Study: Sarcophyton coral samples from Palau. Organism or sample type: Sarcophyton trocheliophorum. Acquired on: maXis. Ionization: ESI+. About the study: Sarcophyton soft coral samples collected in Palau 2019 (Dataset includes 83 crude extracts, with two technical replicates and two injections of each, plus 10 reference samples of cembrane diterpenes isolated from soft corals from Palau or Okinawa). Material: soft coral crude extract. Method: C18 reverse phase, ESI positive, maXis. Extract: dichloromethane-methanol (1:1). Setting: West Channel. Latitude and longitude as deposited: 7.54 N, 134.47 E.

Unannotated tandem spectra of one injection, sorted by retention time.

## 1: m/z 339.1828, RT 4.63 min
339.1826 100
337.1667 8
109.0351 7
105.0388 6
145.0769 5
119.0563 4
159.0928 4
95.0527 3
147.0916 3
121.0721 3
161.0732 3
91.0216 3
171.0928 3
107.0557 3
197.1117 3
185.1122 3
175.0890 3
183.0930 2
133.0743 2
135.0528 2
135.0889 2
157.0793 2
177.1035 2
173.0749 2
263.0778 2
163.0870 2
143.0611 2
149.0702 2

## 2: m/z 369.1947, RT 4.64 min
369.1946 100
367.1775 5
93.0375 3
337.1664 3
95.0537 2
145.0746 2
351.1793 2
135.0536 2
119.0573 2
159.0938 2
91.0213 2
149.0690 2
341.1656 2
173.0715 1
169.0772 1
175.0881 1
177.0661 1
133.0742 1
143.0589 1
157.0761 1
131.0577 1
313.1689 1
353.1975 1
107.0531 1
161.0729 1
146.0777 1
147.0545 1
339.1815 1

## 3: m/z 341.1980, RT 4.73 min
341.1981 100
339.1822 63
105.0400 10
145.0755 9
147.0554 9
143.0594 6
185.1111 6
175.0894 5
121.0734 5
133.0751 5
109.0702 5
161.0737 5
135.0529 5
131.0590 5
171.0933 5
107.0565 4
119.0567 4
169.0792 4
149.0719 4
183.0942 4
95.0166 4
157.0735 4
187.1290 4
129.0421 4
147.0893 4
109.0346 3
173.0740 3
156.0662 3

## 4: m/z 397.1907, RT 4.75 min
337.1672 100
163.0512 69
339.1819 68
397.1959 38
149.0713 30
157.0773 30
199.0918 29
145.0765 29
105.0406 28
131.0589 25
211.1299 23
171.0954 23
121.0723 22
177.0719 21
338.1756 20
161.0740 19
189.0753 18
195.0975 18
147.0923 17
209.1133 17
217.1031 16
109.0342 16
355.1522 16
159.0930 15
213.1474 15
251.1648 15
373.1684 15
355.1779 14

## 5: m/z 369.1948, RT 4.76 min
369.1946 100
341.1626 2
177.0687 1
337.1663 1

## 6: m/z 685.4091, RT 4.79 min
369.1949 100
370.1985 24
341.1988 18
371.2070 7
339.1830 6
343.2145 6
342.2016 4

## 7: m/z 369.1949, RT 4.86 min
369.1948 100
337.1666 2
338.1687 1

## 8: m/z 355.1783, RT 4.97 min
355.1783 100
145.0770 2
325.1977 2
133.0754 2
353.1979 2
353.1685 2
119.0560 2
157.0769 1
135.0535 1
161.0714 1
173.1109 1
339.1884 1
163.0874 1
142.0512 1
171.0907 1
169.0759 1
159.0927 1
107.0571 1
105.0397 1
327.1448 1
156.0703 1
227.1228 1
189.0763 1
175.0534 1
183.0939 1
255.0785 1
147.0922 1
161.1102 1

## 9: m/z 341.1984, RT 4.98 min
341.1974 100
339.1818 45
325.2014 17
105.0390 13
145.0767 11
119.0556 11
133.0740 10
143.0613 10
209.1141 10
157.0770 10
211.1300 9
121.0717 9
93.0372 8
225.1447 8
197.1125 7
131.0591 7
199.1280 6
163.0893 6
135.0526 6
195.0967 6
147.0933 6
161.0729 6
183.0969 6
213.1026 6
265.1803 6
189.1425 6
190.0747 5
169.0756 5

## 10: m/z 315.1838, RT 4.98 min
119.0569 100
145.0760 98
133.0745 94
157.0769 93
105.0392 92
161.0725 85
135.0536 80
163.0519 76
143.0600 74
107.0555 72
171.0940 72
169.0782 67
131.0583 67
147.0552 65
159.0928 63
173.1099 58
177.0688 56
149.0707 54
175.0902 50
93.0370 48
173.0737 48
147.0918 47
159.0571 45
185.1117 44
199.0920 44
211.1300 42
121.0724 42
183.0955 41

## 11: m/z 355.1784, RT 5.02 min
355.1782 100
353.1959 4
157.0771 4
131.0577 3
199.0909 3
105.0397 3
95.0544 3
145.0748 3
161.0709 3
159.0936 2
107.0551 2
119.0578 2
93.0366 2
177.0681 2
133.0746 2
171.0938 2
195.0118 2
353.1620 2
161.1061 2
91.0209 2
231.1189 2
314.1996 2
175.0886 2
183.0947 2
163.0529 2
143.0581 1
149.0723 1
213.0647 1

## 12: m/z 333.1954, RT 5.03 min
135.0539 100
119.0573 91
149.0714 90
133.0744 82
105.0390 77
107.0553 77
145.0750 76
161.0728 75
131.0589 74
157.0769 72
159.0927 71
93.0377 65
175.0892 62
147.0910 58
95.0181 54
171.0941 54
121.0726 53
185.1112 52
147.0540 51
143.0600 50
109.0348 49
121.0370 46
165.0671 44
95.0528 42
173.1090 41
197.1117 39
183.0954 39
163.0518 38

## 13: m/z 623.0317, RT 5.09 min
623.0323 100
540.0036 77
477.9848 28
558.0156 23
475.9903 16
455.9826 15
393.9638 15
415.9644 10
413.9718 9
331.9441 9
541.0052 8
351.9517 6
289.9311 6
457.9773 5
353.9455 4
395.9583 4

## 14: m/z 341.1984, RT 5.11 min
341.1982 100
339.1813 50
145.0774 5
159.0934 5
147.0905 5
325.2021 4
157.0774 4
185.1120 4
121.0728 4
105.0384 3
155.0630 3
283.1933 3
149.0720 3
183.0952 3
107.0552 3
93.0375 3
167.0592 3
323.1801 3
124.9646 3
182.0902 3
145.0416 3
81.0373 3
211.1283 3
175.0906 2
147.0539 2
159.0595 2
135.0928 2
77.0039 2

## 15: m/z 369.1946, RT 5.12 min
369.1949 100
119.0586 7
107.0540 7
145.0739 6
171.0927 6
131.0575 5
157.0772 5
211.1313 4
161.0725 4
135.0904 4
121.0725 4
133.0753 4
149.0697 4
159.0937 4
147.0916 4
194.0872 4
173.1128 3
367.1765 3
109.0355 3
135.0532 3
185.1090 3
345.1639 3
175.1287 3
199.0918 3
105.0400 3
156.0685 3
339.1810 3
203.0528 3

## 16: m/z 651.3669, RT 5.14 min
337.1672 100
338.1702 21
341.1987 14
339.1804 8

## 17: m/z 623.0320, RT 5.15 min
623.0317 100
540.0040 73
477.9855 30
558.0158 24
475.9890 17
393.9642 16
455.9819 14
413.9701 12
415.9666 12
331.9430 9
541.0051 8
351.9502 6
337.1661 6
457.9773 6
353.9452 5
311.1869 5
289.9305 5
478.9817 4

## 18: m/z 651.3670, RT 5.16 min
337.1669 100
341.1985 56
339.1825 38
338.1698 17
340.1872 5
342.2013 5
330.2893 4
649.3691 3
651.3715 2

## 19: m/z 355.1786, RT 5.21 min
355.1781 100
159.0915 4
105.0388 3
298.1409 3
242.1478 3
145.0760 2
187.0511 2
133.0756 2
81.0370 2
270.1415 2
171.0918 2
157.0788 2
147.0142 2
121.0723 2
147.0913 2
135.0902 2
353.1991 2
173.0747 2
107.0552 2
143.0601 2
159.0567 2
109.0721 2
175.0489 2
146.0096 2
339.1793 2
131.0586 2
145.0362 2
177.0670 2

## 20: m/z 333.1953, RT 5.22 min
133.0744 100
119.0568 78
135.0541 72
159.0928 71
149.0713 71
105.0398 69
109.0353 69
173.1097 68
107.0551 62
145.0760 59
157.0771 57
175.0910 57
147.0915 54
143.0595 53
171.0941 52
147.0553 51
131.0580 51
161.0716 50
151.0862 50
167.0478 50
121.0730 49
163.0894 45
93.0380 44
177.0689 42
135.0901 36
151.0503 36
213.1463 35
123.0529 34

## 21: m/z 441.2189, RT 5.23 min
441.2185 100
381.1954 52
165.0681 29
247.0796 21
382.1982 14
125.0321 8
123.0511 5
147.0897 4
317.1324 4
383.2101 4
248.0853 4
187.0899 3
166.0698 3
379.1768 3
183.0945 3
95.0538 3
367.1801 3
335.1400 3
149.0705 3
147.0548 3
93.0378 3
175.0496 3
137.0708 2
201.1094 2
439.2473 2
107.0540 2
135.0896 2
421.1866 2

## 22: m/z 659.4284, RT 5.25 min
341.1984 100
342.2022 22
339.1837 13
343.2108 8
327.2181 3
340.1855 3
323.1866 3
355.1768 2
357.1929 2

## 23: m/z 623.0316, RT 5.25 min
623.0312 100
540.0036 82
477.9842 30
558.0151 27
393.9630 17
475.9882 17
455.9839 15
413.9716 11
541.0063 11
415.9651 10
331.9435 7
289.9301 6
351.9500 6
457.9820 5
269.9218 4
559.0182 4
287.9340 4

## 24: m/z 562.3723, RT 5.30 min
562.3725 100
104.0765 67
132.0750 27
178.0850 10
105.0794 3
86.0639 2
133.0764 2
252.1280 2

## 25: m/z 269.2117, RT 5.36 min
159.0932 100
157.0775 92
145.0757 90
269.2115 89
119.0565 89
213.1448 74
143.0596 70
185.1102 67
173.1106 66
105.0396 63
133.0735 62
171.0939 56
199.1281 54
169.0787 49
147.0908 46
121.0729 42
187.1290 40
183.0941 37
93.0385 35
211.1296 33
227.1617 33
107.0559 31
131.0579 29
201.1444 29
267.1954 27
161.1102 27
129.0428 24
109.0711 23

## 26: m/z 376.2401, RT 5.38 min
163.0517 100
177.0681 59
171.0946 27
135.0541 25
107.0548 25
157.0778 22
62.0218 20
133.0750 19
169.0781 19
131.0563 18
121.0733 17
145.0766 17
149.0713 17
183.0954 17
297.1726 16
197.1130 16
161.0723 16
199.0920 16
105.0399 16
209.1146 15
109.0709 15
173.0751 15
189.0694 15
217.1027 15
119.0564 14
93.0369 13
239.1253 13
269.1762 13

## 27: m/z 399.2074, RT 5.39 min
338.1743 100
399.2075 78
339.1800 44
186.0446 15
143.0596 11
145.0765 9
270.1095 9
340.1873 9
323.1546 9
381.1949 8
187.0505 7
397.2303 7
133.0743 7
357.1678 7
337.1625 6
198.0784 6
169.0795 6
149.0705 6
119.0577 6
255.1263 6
175.0867 6
173.0736 5
187.1265 5
397.1882 5
173.1061 5
183.0966 5
151.0486 4
197.0635 4

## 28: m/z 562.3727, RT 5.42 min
562.3730 100
104.0765 85
132.0753 26
105.0799 4
86.0628 3
133.0766 2

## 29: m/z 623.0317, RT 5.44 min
623.0323 100
540.0042 90
477.9858 33
558.0154 27
475.9887 20
393.9641 18
455.9836 15
415.9659 12
413.9700 11
351.9496 9
331.9434 9
541.0091 8
457.9795 6
353.9460 5
289.9305 4
559.0186 4
329.9474 4
395.9595 4

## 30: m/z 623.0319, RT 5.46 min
623.0325 100
540.0040 89
477.9863 30
558.0146 27
475.9896 18
393.9624 18
455.9835 15
413.9713 11
415.9651 11
331.9423 10
541.0076 9
351.9503 7
289.9296 6
457.9790 5
353.9453 4
478.9790 4
291.9265 4

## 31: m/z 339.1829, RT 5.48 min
339.1824 100
337.1654 6
107.0559 5
294.2669 5
147.0932 4
133.0754 3
119.0577 3
117.0419 3
131.0588 3
161.1124 3
149.0710 3
159.0943 3
95.0544 2
93.0361 2
95.0179 2
201.1027 2
134.0768 2
145.0802 2
135.0544 2
185.1074 2
109.0745 2
81.0366 2
185.0715 2
151.0842 2
157.0752 1
163.0874 1
215.1281 1
105.0379 1

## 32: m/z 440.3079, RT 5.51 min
266.2694 100
284.2806 24
267.2727 20
438.2939 10
98.9525 9
419.1664 8
364.2510 7
374.2917 6
401.1606 6
154.9857 5
420.2819 5
285.2867 4
381.1882 4
105.0400 4
373.1617 3
149.0701 3
142.0035 3
438.1882 3
147.0893 3
391.1660 3
355.1497 3
375.2969 2
84.9268 2
133.0719 2
299.2864 2
145.0750 2
374.1604 2
323.1827 2

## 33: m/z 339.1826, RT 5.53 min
339.1821 100
337.1661 7
189.0825 3
93.0378 3
105.0387 3
119.0573 2
91.0222 2
121.0724 2
131.0571 2
133.0746 2
95.0539 2
143.0585 2
161.0717 2
107.0560 2
145.0755 2
109.0710 2
149.1057 2
169.0802 2
157.0767 2
189.1405 1
269.1366 1
185.1104 1
187.1279 1
147.0910 1
323.1903 1
175.1228 1
123.0893 1
169.0294 1

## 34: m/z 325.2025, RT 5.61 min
325.2025 100
189.0821 55
180.0772 31
181.0815 20
172.0768 19
119.0567 16
81.0359 14
171.0683 14
109.0725 13
93.0380 12
143.0591 12
157.0770 12
225.0617 11
91.0216 11
105.0399 10
207.0505 9
131.0292 9
133.0735 9
185.1102 8
131.0585 8
161.0487 8
129.0417 8
154.0455 8
144.0680 7
155.0471 7
171.0940 7
132.9919 6
146.0791 6

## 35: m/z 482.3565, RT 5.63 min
104.0763 100
184.0520 83
482.3561 56
124.9719 28
86.0628 12
185.0546 6
105.0796 6
166.0395 4
189.0827 4
359.1791 3
187.0656 2
341.1689 2

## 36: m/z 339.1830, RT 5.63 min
339.1829 100
240.2519 31
299.2926 15
282.2672 14
114.0616 9
198.2014 8
147.0924 3
105.0386 2
143.0594 2
241.2568 2
119.0572 2
145.0772 2
337.1664 2
180.0758 2
283.2687 2
123.0528 2
185.1115 2
133.0732 1
300.2986 1
169.0747 1
157.0771 1
72.0458 1
161.1097 1
175.0904 1
107.0554 1
149.0681 1
135.0918 1
189.0824 1

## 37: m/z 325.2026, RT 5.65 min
325.2020 100
180.0779 22
173.1098 20
189.0823 18
323.1878 18
105.0401 17
119.0569 17
93.0374 16
225.0626 15
107.0536 15
197.1117 15
267.1965 14
171.0939 14
147.0914 13
133.0731 13
211.1281 13
143.0576 12
163.0524 12
145.0742 11
171.0706 11
159.0919 10
81.0381 10
161.1082 9
144.0648 9
121.0734 9
157.0797 8
128.9944 8
142.0506 8

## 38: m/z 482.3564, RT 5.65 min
104.0766 100
184.0520 95
482.3565 51
124.9718 23
86.0630 15
105.0793 7
185.0557 7
166.0404 5
464.3452 2

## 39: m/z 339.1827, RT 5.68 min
339.1822 100
240.2534 8
119.0571 7
105.0400 6
133.0747 6
131.0591 6
159.0916 6
262.2379 6
149.0713 5
299.1864 5
135.0537 5
107.0560 4
123.0880 4
152.0362 4
189.0810 4
157.0771 4
167.0632 4
143.0612 4
121.0687 3
247.0381 3
109.0352 3
161.1078 3
81.0349 3
189.1472 3
337.1634 3
91.0202 3
185.1077 3
219.0490 3

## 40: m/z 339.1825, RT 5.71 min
339.1821 100
145.0749 10
159.0927 9
105.0404 8
93.0358 8
225.1450 7
131.0593 7
161.0720 7
147.0927 6
189.0812 6
107.0535 6
151.0876 6
157.0776 6
324.3193 6
183.0938 5
152.0379 5
337.1679 5
109.0722 5
133.0784 5
81.0342 5
189.1459 4
203.0900 4
209.0671 4
279.1136 4
161.1101 4
294.3046 4
95.0540 4
149.0707 4

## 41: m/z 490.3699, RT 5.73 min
490.3699 100
104.0766 74
132.0748 23
105.0796 5
313.2612 3
133.0766 2
86.0634 2
147.0907 1

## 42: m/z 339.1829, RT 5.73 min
339.1832 100
107.0553 14
133.0726 12
147.0928 10
324.3157 9
121.0717 8
159.0497 8
106.0450 8
173.1114 8
135.0538 8
337.1666 7
182.0888 7
105.0392 7
189.0830 7
146.0430 7
91.0212 6
175.0498 6
161.0721 6
171.0966 6
93.0397 6
124.0915 5
283.1927 5
117.0396 5
157.0762 5
161.1093 5
197.0944 5
229.1420 5
205.0182 5

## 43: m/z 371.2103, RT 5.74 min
371.2091 100
369.1953 73
124.9924 10
131.0591 10
105.0394 9
299.1476 9
81.0352 8
119.0566 8
157.0766 7
123.0898 7
145.0751 7
93.0377 7
147.0875 6
159.0981 6
91.0221 6
175.0881 6
95.0530 6
171.0888 6
191.0175 5
117.0457 5
264.2552 5
167.0130 5
149.1059 5
297.0895 5
329.2303 5
213.0685 5
270.1742 4
294.2638 4

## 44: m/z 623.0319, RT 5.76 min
623.0315 100
540.0042 85
477.9864 29
558.0142 25
393.9632 16
475.9891 16
455.9825 15
413.9703 13
415.9653 10
331.9431 9
541.0060 9
252.9711 8
154.9854 7
351.9498 6
289.9292 5
353.9464 4
457.9823 4
395.9582 4
234.9597 4
283.0057 4

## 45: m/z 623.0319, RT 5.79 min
623.0317 100
540.0033 85
477.9854 34
558.0145 28
475.9899 22
393.9624 18
455.9834 17
415.9650 11
331.9431 10
413.9715 9
541.0061 9
154.9858 9
252.9711 7
289.9294 6
351.9484 6
457.9771 5
325.2013 5
478.9845 4

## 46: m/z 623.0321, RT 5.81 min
623.0311 100
540.0029 77
477.9850 30
558.0143 26
393.9633 16
475.9890 16
455.9817 15
413.9692 11
415.9645 11
331.9423 9
541.0088 8
325.2027 5
154.9857 5
351.9498 5
289.9305 5
457.9779 4
353.9461 3

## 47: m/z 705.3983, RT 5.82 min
703.3814 100
705.3984 95
371.1739 70
389.1862 53
355.1787 46
373.1891 42
387.1709 41
357.1948 36
343.1775 26
372.1814 21
405.1793 17
339.1804 17
401.2582 16
356.1868 16
375.2043 15
359.2106 15
390.1890 14
702.3762 13
403.2014 13
327.1821 13
388.1769 13
403.1644 13
369.1570 13
687.3851 12
341.1680 12
353.1623 12
359.1768 11
391.1994 11

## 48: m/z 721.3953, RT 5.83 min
721.3921 100
719.3805 96
371.1742 73
373.1889 66
355.1766 64
357.1947 51
389.1851 46
403.2023 43
405.1837 39
387.1696 38
343.1791 33
371.2098 29
341.1968 28
369.1577 24
403.1662 23
356.1825 23
718.3998 22
339.1814 21
353.1590 17
325.1325 17
419.1613 17
359.1748 16
175.0916 16
374.1924 16
372.1796 15
343.1418 15
401.2604 15
388.1728 14

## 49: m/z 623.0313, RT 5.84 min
623.0318 100
540.0040 79
477.9856 27
558.0143 25
475.9892 17
393.9641 16
455.9825 13
415.9678 10
413.9685 10
541.0058 9
331.9438 8
457.9781 7
351.9514 5
289.9321 5
353.9445 5
269.9218 4

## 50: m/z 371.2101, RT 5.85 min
371.2094 100
124.9926 43
369.1941 40
269.1751 14
119.0564 8
329.2357 7
133.0769 6
143.0619 5
135.0533 5
145.0744 5
131.0593 4
107.0557 4
93.0373 4
123.0528 4
95.0521 4
109.0403 4
353.1983 4
129.0439 3
203.0536 3
259.1194 3
233.0588 3
183.0956 3
105.0391 3
166.0544 3
161.0672 3
315.1480 3
150.0674 3
235.1301 3

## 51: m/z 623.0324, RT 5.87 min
623.0326 100
540.0038 78
477.9852 31
558.0148 28
475.9898 17
393.9626 16
455.9826 15
331.9434 11
415.9669 11
413.9694 10
541.0048 8
351.9498 7
325.2024 5
457.9800 5
289.9279 4
290.9127 4
287.9348 4
